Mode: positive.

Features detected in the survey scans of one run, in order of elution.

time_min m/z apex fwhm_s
16.23 124.091 1.2e1 6
16.24 552.561 4.1e1 14
16.24 610.638 2.9e1 5
16.24 406.337 2.5e1 4
16.24 145.960 1.3e1 4
16.24 928.236 9.1e0 4
16.24 577.541 2.7e1 4
16.24 666.672 2.0e1 6
16.25 590.577 3.2e1 6
16.25 536.528 3.0e1 6
16.25 574.540 2.7e1 10
16.25 649.632 2.2e1 6
16.25 399.324 1.7e1 5
16.25 170.094 1.3e1 8
16.25 689.681 1.2e1 5
16.26 567.565 2.8e1 6
16.26 520.492 2.5e1 7
16.26 521.499 1.4e1 4
16.26 746.762 9.1e0 4
16.27 552.551 3.8e1 17
16.27 664.664 2.2e1 5
16.27 625.648 1.5e1 3
16.27 365.106 1.5e1 4
16.28 622.627 4.9e1 21
16.28 596.618 4.5e1 9
16.28 634.624 4.2e1 10
16.28 591.572 2.3e1 4
16.28 605.589 2.2e1 3
16.28 215.131 1.8e1 4
16.28 100.013 1.4e1 4
16.28 547.497 1.3e1 7
16.29 692.707 1.7e1 5
16.29 157.086 1.4e1 6
16.29 545.479 1.3e1 3
16.29 236.161 1.1e1 6
16.30 146.986 4.6e1 4
16.30 604.595 4.4e1 4
16.30 618.599 4.0e1 7
16.30 553.553 2.9e1 3
16.30 548.519 2.9e1 10
16.30 284.913 2.1e1 6
16.30 566.580 4.2e1 4
16.30 554.563 3.3e1 7
16.30 577.567 2.2e1 3
16.30 245.888 1.2e1 4
16.30 626.576 1.1e1 2
16.30 105.961 1.0e1 8
16.31 550.540 3.8e1 11
16.31 699.607 1.5e1 4
16.31 171.152 1.4e1 3
16.31 434.337 7.1e0 5
16.31 110.022 7.1e0 6
16.32 644.619 3.1e1 8
16.32 595.590 3.0e1 5
16.32 112.520 1.3e1 5
16.33 564.548 3.8e1 17
16.33 607.600 3.2e1 8
16.33 634.637 3.1e1 3
16.33 621.618 2.9e1 9
16.33 182.193 2.8e1 17
16.33 655.593 1.5e1 4
16.33 703.688 1.4e1 5
16.33 696.639 1.2e1 5
16.34 564.559 4.4e1 11
16.34 568.572 3.5e1 5
16.34 624.624 3.2e1 5
16.34 522.505 2.6e1 3
16.34 651.655 2.0e1 8
16.34 598.634 1.1e1 4
16.34 587.543 1.1e1 5
16.35 538.539 3.7e1 4
16.35 650.664 3.2e1 15
16.35 102.080 1.8e1 3
16.35 506.479 1.3e1 4
16.35 544.489 8.1e0 7
16.35 478.448 7.1e0 5
16.35 662.667 2.6e1 5
16.35 602.568 2.5e1 5
16.35 273.176 2.3e1 4
16.35 690.688 2.1e1 3
16.35 642.594 1.8e1 7
16.35 665.673 1.6e1 4
16.35 507.468 1.2e1 3
16.36 139.990 3.7e1 7
16.36 590.564 3.0e1 11
16.36 588.548 2.5e1 7
16.36 640.657 1.8e1 6
16.36 526.430 1.4e1 5
16.36 136.028 1.1e1 4
16.36 697.653 8.1e0 6
16.37 143.965 3.1e1 6
16.37 521.502 1.5e1 5
16.37 671.625 1.4e1 7
16.37 101.511 8.1e0 11
16.38 606.598 4.3e1 13
16.38 566.570 4.0e1 3
16.38 608.611 3.8e1 17
16.38 656.622 2.2e1 4
16.38 145.957 1.6e1 4
16.38 558.509 1.3e1 6
16.39 594.599 4.3e1 13
16.39 598.618 1.8e1 6
16.39 182.972 1.6e1 3
16.39 173.079 8.1e0 8
16.40 634.626 3.2e1 3
16.40 637.638 2.0e1 9
16.40 678.693 2.0e1 4
16.40 102.074 1.0e1 6
16.41 721.385 4.6e1 3
16.41 611.188 4.4e1 7
16.41 644.629 2.8e1 4
16.41 524.521 2.3e1 6
16.41 638.216 2.2e1 7
16.41 666.381 1.9e1 4
16.41 391.295 1.7e1 5
16.41 111.524 2.2e1 7
16.41 615.571 1.8e1 7
16.41 215.133 1.5e1 3
16.42 593.595 2.8e1 8
16.42 600.552 2.4e1 6
16.43 612.184 3.0e1 3
16.43 648.650 3.0e1 4
16.43 630.594 2.4e1 10
16.43 679.696 1.7e1 3
16.43 136.025 1.6e1 12
16.44 618.595 4.4e1 7
16.44 143.961 3.0e1 7
16.44 692.703 2.2e1 5
16.44 149.026 1.7e1 13
16.44 498.510 1.4e1 6
16.44 545.509 1.2e1 7
16.45 616.580 3.1e1 8
16.45 170.096 1.4e1 5
16.45 171.152 9.1e0 7
16.46 580.595 3.7e1 9
16.46 632.611 3.3e1 4
16.46 581.582 2.7e1 5
16.46 565.547 2.6e1 4
16.46 524.505 2.1e1 4
16.46 535.499 1.6e1 7
16.46 229.149 1.1e1 6
16.46 676.661 2.9e1 5
16.46 140.999 2.2e1 11
16.46 569.593 2.0e1 4
16.47 580.583 3.8e1 6
16.47 648.635 3.6e1 5
16.47 588.550 2.4e1 3
16.47 664.666 2.3e1 6
16.47 596.625 2.2e1 4
16.47 510.507 2.0e1 12
16.47 539.528 2.0e1 7
16.47 641.586 1.2e1 4
16.47 927.258 1.2e1 9
16.48 622.624 3.0e1 3
16.48 273.169 2.8e1 11
16.48 669.611 1.6e1 4
16.48 587.532 1.5e1 3
16.48 523.500 1.5e1 5
16.49 103.959 2.7e1 25
16.49 660.641 2.5e1 7
16.49 591.574 2.4e1 8
16.49 706.600 8.4e0 6
16.49 746.751 8.1e0 4
16.50 452.430 9.1e0 5
16.51 554.575 3.1e1 3
16.51 243.893 2.7e1 3
16.51 567.574 2.0e1 6
16.51 649.640 1.9e1 3
16.51 643.608 1.7e1 6
16.52 606.611 3.4e1 8
16.52 662.656 3.2e1 7
16.52 614.536 2.4e1 6
16.52 644.596 2.1e1 3
16.52 704.701 1.8e1 4
16.52 496.484 1.8e1 3
16.52 673.633 1.2e1 5
16.52 494.473 1.0e1 5
16.52 712.669 8.9e0 8
16.52 112.520 6.1e0 3
16.53 592.589 4.8e1 11
16.53 578.569 4.6e1 10
16.53 524.519 2.5e1 7
16.53 105.957 1.8e1 4
16.53 691.692 1.7e1 4
16.53 704.681 1.7e1 5
16.53 470.469 1.1e1 5
16.53 223.998 7.2e0 4
16.54 562.530 2.5e1 3
16.54 533.501 1.4e1 3
16.54 112.086 1.1e1 5
16.54 713.670 9.1e0 4
16.55 538.543 3.0e1 7
16.55 677.693 1.7e1 4
16.55 561.511 1.5e1 4
16.55 597.621 1.2e1 3
16.55 709.689 1.0e1 7
16.55 715.203 8.1e0 5
16.56 552.557 3.8e1 4
16.56 588.547 2.3e1 6
16.56 546.509 1.8e1 6
16.56 494.816 8.1e0 4
16.56 624.242 8.1e0 4
16.57 605.582 2.1e1 7
16.57 722.688 1.7e1 3
16.57 670.640 1.3e1 5
16.57 147.936 1.3e1 3
16.57 604.578 3.3e1 3
16.57 646.622 3.2e1 9
16.57 582.595 2.9e1 4
16.57 182.195 2.8e1 12
16.57 617.574 2.7e1 6
16.57 613.551 2.0e1 5
16.58 634.623 3.5e1 17
16.58 676.684 2.1e1 4
16.58 579.569 1.6e1 2
16.58 698.672 1.5e1 6
16.58 545.469 9.3e0 5
16.59 632.611 3.3e1 4
16.59 554.552 2.4e1 4
16.59 548.524 2.3e1 6
16.59 251.189 1.1e1 6
16.59 518.486 1.1e1 3
16.60 608.608 3.9e1 6
16.60 606.597 3.8e1 5
16.60 566.563 3.7e1 5
16.60 406.346 2.3e1 4
16.60 243.888 1.8e1 4
16.60 530.466 1.5e1 5
16.60 141.959 9.5e0 3
16.61 566.575 3.7e1 10
16.61 656.586 1.4e1 5
16.61 586.553 1.3e1 4
16.63 273.174 3.0e1 6
16.63 636.640 3.0e1 3
16.63 574.536 1.9e1 4
16.63 601.542 1.8e1 6
16.63 145.962 1.0e1 6
16.63 630.611 2.0e1 6
16.63 617.587 1.9e1 6
16.63 690.702 1.8e1 6
16.63 661.645 1.7e1 4
16.63 102.091 1.3e1 4
16.64 436.349 4.5e1 5
16.64 636.654 3.1e1 7
16.64 261.153 2.7e1 5
16.64 112.089 9.1e0 5
16.65 422.328 1.8e1 4
16.65 670.626 1.8e1 6
16.65 215.129 1.5e1 5
16.65 359.235 1.1e1 6
16.65 742.710 8.0e0 4
16.66 167.037 4.6e1 4
16.66 146.984 3.9e1 10
16.66 634.634 3.5e1 4
16.66 783.584 3.4e1 3
16.66 512.523 1.6e1 3
16.66 571.481 1.4e1 3
16.66 518.472 7.1e0 4
16.67 591.567 2.1e1 7
16.67 184.987 1.7e1 3
16.67 595.595 1.6e1 3
16.67 674.653 1.6e1 5
16.67 399.318 1.6e1 8
16.67 265.968 1.4e1 5
16.67 158.970 9.1e0 4
16.68 103.959 2.3e1 3
16.68 143.958 1.5e1 6
16.68 250.182 1.5e1 7
16.68 576.563 2.6e1 5
16.68 548.505 2.2e1 4
16.68 531.385 2.0e1 3
16.68 628.579 1.9e1 4
16.68 577.545 1.8e1 4
16.68 720.702 1.4e1 5
16.69 586.548 1.5e1 4
16.69 478.429 1.1e1 4
16.69 129.993 1.0e1 6
16.70 622.623 3.6e1 16
16.70 650.659 2.3e1 4
16.70 521.490 1.3e1 4
16.71 706.724 1.2e1 7
16.71 100.512 1.0e1 4
16.71 301.146 9.1e0 4
16.72 538.532 3.0e1 8
16.72 553.538 2.3e1 6
16.72 537.523 1.9e1 2
16.72 806.725 1.0e1 4
16.72 124.085 9.5e0 3
16.72 555.478 9.1e0 7
16.72 173.082 6.7e0 3
16.73 608.615 3.6e1 8
16.73 567.568 2.1e1 3
16.73 561.508 1.6e1 8
16.73 611.523 1.2e1 2
16.73 103.956 2.3e1 4
16.73 657.619 1.8e1 4
16.73 556.600 1.8e1 5
16.73 613.536 1.4e1 8
16.73 170.098 1.3e1 6
16.73 570.480 1.2e1 4
16.73 100.509 8.1e0 4
16.74 579.569 2.1e1 4
16.74 279.165 1.2e1 7
16.74 547.506 9.1e0 6
16.75 580.578 3.6e1 9
16.75 574.520 2.3e1 4
16.75 602.565 2.2e1 6
16.75 633.609 2.0e1 11
16.76 338.353 4.1e1 5
16.76 568.579 3.1e1 4
16.76 576.553 2.9e1 5
16.76 535.500 2.0e1 4
16.76 112.091 1.6e1 5
16.76 105.958 1.6e1 4
16.76 520.502 1.3e1 4
16.76 149.937 1.0e1 3
16.77 634.633 3.7e1 3
16.77 603.566 2.2e1 7
16.77 265.960 1.5e1 5
16.77 484.487 1.1e1 4
16.79 139.985 8.1e0 5
16.79 618.594 3.6e1 3
16.79 623.625 2.5e1 6
16.79 560.515 1.3e1 4
16.79 498.497 1.1e1 4
16.79 681.697 1.0e1 5
16.80 538.168 2.1e1 7
16.80 103.961 2.0e1 3
16.80 575.403 1.2e1 5
16.81 582.593 3.4e1 18
16.81 406.336 3.1e1 7
16.81 663.661 2.0e1 7
16.81 522.499 1.8e1 7
16.81 774.758 7.1e0 5
16.82 590.567 3.1e1 17
16.82 399.305 1.4e1 4
16.83 592.589 4.2e1 4
16.83 146.980 3.7e1 5
16.83 562.535 2.8e1 13
16.83 560.527 2.0e1 3
16.83 548.532 1.7e1 6
16.83 555.565 1.2e1 4
16.83 542.567 1.1e1 11
16.84 608.606 4.3e1 8
16.84 620.614 3.5e1 5
16.84 554.572 2.8e1 4
16.84 551.527 1.8e1 5
16.84 615.556 1.5e1 9
16.84 102.095 1.3e1 5
16.84 549.521 2.3e1 7
16.84 644.615 2.1e1 3
16.85 606.607 4.7e1 9
16.85 566.568 3.5e1 6
16.85 630.592 2.9e1 10
16.85 591.567 2.8e1 6
16.85 662.669 2.6e1 4
16.85 553.564 1.9e1 4
16.85 301.153 1.1e1 5
16.86 610.627 3.2e1 5
16.86 609.631 2.1e1 4
16.86 579.574 1.8e1 4
16.87 564.549 3.5e1 7
16.87 636.628 2.6e1 5
16.87 524.526 2.3e1 13
16.87 215.127 1.9e1 6
16.87 567.583 1.3e1 6
16.87 112.019 1.1e1 6
16.88 580.588 3.6e1 9
16.88 634.622 3.2e1 4
16.88 443.338 2.4e1 5
16.88 543.486 1.3e1 4
16.89 638.661 2.8e1 6
16.89 574.527 1.9e1 6
16.89 549.511 1.5e1 6
16.89 124.091 1.3e1 6
16.89 105.961 8.1e0 4
16.90 593.591 3.0e1 5
16.90 730.669 1.3e1 5
16.90 641.571 1.3e1 6
16.90 598.526 1.3e1 5
16.90 594.605 3.7e1 5
16.90 157.083 1.9e1 4
16.91 622.635 3.6e1 4
16.91 646.616 3.2e1 8
16.91 648.640 2.8e1 7
16.91 621.625 2.7e1 10
16.91 619.605 2.5e1 5
16.91 526.532 1.9e1 4
16.91 657.610 1.7e1 7
16.91 575.531 1.6e1 5
16.91 112.086 7.7e0 3
16.92 622.624 3.2e1 4
16.92 550.543 2.6e1 4
16.92 563.540 2.1e1 2
16.92 565.549 1.9e1 5
16.92 712.670 1.3e1 5
16.92 598.625 1.2e1 4
16.93 578.564 3.9e1 9
16.93 632.616 3.7e1 15
16.93 273.174 3.3e1 4
